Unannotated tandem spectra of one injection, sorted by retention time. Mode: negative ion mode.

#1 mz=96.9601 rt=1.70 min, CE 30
mass|INTENSITY
96.9601|999
78.9590|235

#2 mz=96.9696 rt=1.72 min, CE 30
mass|INTENSITY
96.9694|999
78.9590|894

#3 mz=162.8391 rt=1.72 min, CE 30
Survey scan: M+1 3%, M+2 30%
mass|INTENSITY
162.8391|999
73.0296|14
59.0139|11
74.0327|11
91.0553|8
119.0502|7

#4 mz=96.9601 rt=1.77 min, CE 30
mass|INTENSITY
96.9601|999
78.9590|237

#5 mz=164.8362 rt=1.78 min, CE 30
mass|INTENSITY
164.8362|999
147.0449|41
96.9697|23
96.9605|17
75.0085|12
121.0657|11

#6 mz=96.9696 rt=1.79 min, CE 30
mass|INTENSITY
96.9694|999
78.9590|951

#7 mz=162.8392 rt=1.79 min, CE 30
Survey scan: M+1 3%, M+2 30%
mass|INTENSITY
162.8391|999
73.0295|14
59.0139|10
74.0328|9
91.0554|7

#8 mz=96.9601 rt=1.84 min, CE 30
mass|INTENSITY
96.9600|999
78.9590|252

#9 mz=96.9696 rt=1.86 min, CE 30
mass|INTENSITY
96.9693|999
78.9590|909

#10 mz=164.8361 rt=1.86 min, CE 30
mass|INTENSITY
164.8361|999
147.0448|25
96.9695|25
96.9609|17
121.0653|13
136.9320|12
120.9151|11
120.0451|9
81.0821|8
75.0087|8
59.9770|8

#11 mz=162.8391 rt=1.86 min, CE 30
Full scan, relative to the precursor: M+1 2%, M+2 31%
mass|INTENSITY
162.8391|999
73.0295|15
74.0330|10
59.0137|10
119.0505|6
91.0553|6

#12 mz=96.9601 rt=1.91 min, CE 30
mass|INTENSITY
96.9601|999
78.9590|262

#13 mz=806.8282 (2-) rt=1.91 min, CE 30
mass|INTENSITY
452.1416|999
1083.4791|445
1113.4937|249
767.8195|227
782.8162|215
1114.4839|203
1065.4706|185
453.1494|155
1084.4850|150
768.3138|137
482.1534|136
1066.4573|115
567.2657|100
774.3107|95
798.3192|94
258.1098|94
783.3099|93
797.8155|85
497.1967|83
473.8101|72
310.1048|68
251.0309|66

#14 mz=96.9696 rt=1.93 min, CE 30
mass|INTENSITY
96.9694|999
78.9590|888

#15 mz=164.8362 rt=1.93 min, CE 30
mass|INTENSITY
164.8362|999
147.0450|36
96.9693|23
96.9604|14
75.0086|13
118.8997|13
44.9982|12
121.0290|9
49.9846|8

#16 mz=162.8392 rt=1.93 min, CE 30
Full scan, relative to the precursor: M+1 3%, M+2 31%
mass|INTENSITY
162.8391|999
73.0295|13
74.0328|10
59.0138|10
91.0553|7

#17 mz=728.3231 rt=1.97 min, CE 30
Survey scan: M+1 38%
mass|INTENSITY
684.2955|999
654.2878|635
728.3259|323
666.2861|210
412.1826|96
627.2791|92
469.2064|89
315.1312|86
468.2185|83
184.0734|75
685.2945|72
338.1483|68
609.2610|56
597.2585|54
196.0375|43
81.9395|43
110.0247|42
128.0363|40
166.0345|36
154.8703|34

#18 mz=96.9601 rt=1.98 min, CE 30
mass|INTENSITY
96.9601|999
78.9590|266

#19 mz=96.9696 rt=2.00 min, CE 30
mass|INTENSITY
96.9694|999
78.9590|910

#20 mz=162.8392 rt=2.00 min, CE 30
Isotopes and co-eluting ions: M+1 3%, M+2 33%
mass|INTENSITY
162.8391|999
73.0295|10
59.0138|10
74.0327|9
91.0552|6

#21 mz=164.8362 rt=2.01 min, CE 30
mass|INTENSITY
164.8362|999
147.0450|44
121.0653|17
121.0298|15
96.9695|14
160.8888|9
124.8941|8

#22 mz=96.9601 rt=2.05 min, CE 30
mass|INTENSITY
96.9601|999
78.9590|288

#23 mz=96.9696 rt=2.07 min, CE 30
mass|INTENSITY
96.9694|999
78.9590|884

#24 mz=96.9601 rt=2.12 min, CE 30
mass|INTENSITY
96.9601|999
78.9590|334

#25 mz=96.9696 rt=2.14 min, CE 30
mass|INTENSITY
96.9696|999
78.9590|951

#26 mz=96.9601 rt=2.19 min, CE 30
mass|INTENSITY
96.9602|999
78.9590|295

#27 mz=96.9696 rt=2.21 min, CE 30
mass|INTENSITY
96.9694|999
78.9590|901

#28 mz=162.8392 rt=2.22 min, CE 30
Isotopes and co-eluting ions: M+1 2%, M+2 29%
mass|INTENSITY
162.8391|999
73.0295|14
59.0138|11
74.0327|11
91.0553|11
119.0503|7
86.0328|6

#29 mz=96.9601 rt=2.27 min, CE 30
mass|INTENSITY
96.9603|999
78.9590|318

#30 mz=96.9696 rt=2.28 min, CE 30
mass|INTENSITY
96.9696|999
78.9590|965

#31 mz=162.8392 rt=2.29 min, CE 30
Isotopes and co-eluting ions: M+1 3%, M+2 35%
mass|INTENSITY
162.8391|999
73.0295|10
91.0554|9
59.0139|8
74.0327|8

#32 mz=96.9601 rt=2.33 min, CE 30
mass|INTENSITY
96.9601|999
78.9590|296

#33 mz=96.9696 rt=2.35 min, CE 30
mass|INTENSITY
96.9694|999
78.9590|890

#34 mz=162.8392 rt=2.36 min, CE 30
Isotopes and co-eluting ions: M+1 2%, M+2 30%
mass|INTENSITY
162.8391|999
73.0295|9
91.0552|8
59.0138|7
74.0328|7

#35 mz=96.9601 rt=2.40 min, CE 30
mass|INTENSITY
96.9601|999
78.9590|303

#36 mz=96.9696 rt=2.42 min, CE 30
mass|INTENSITY
96.9694|999
78.9590|837

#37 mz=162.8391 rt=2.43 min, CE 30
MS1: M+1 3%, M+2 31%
mass|INTENSITY
162.8391|999
73.0295|9
91.0552|9
59.0138|9
74.0330|8

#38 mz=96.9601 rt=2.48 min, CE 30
mass|INTENSITY
96.9601|999
78.9590|314

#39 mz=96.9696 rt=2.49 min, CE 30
mass|INTENSITY
96.9694|999
78.9590|903

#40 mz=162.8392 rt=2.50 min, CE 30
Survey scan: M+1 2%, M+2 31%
mass|INTENSITY
162.8391|999
73.0295|9
59.0138|8
91.0553|8
74.0328|6

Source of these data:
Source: Lacticaseibacillus casei
MS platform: Thermo Orbitrap Exploris 120
Material: bacterial cells
Dose: 1.5 mM
Genotype: wild type
Medium: MRS
Treatment: hydrogen peroxide oxidative stress
Time: 2 hours
Method: negative ion mode, reversed phase
Study: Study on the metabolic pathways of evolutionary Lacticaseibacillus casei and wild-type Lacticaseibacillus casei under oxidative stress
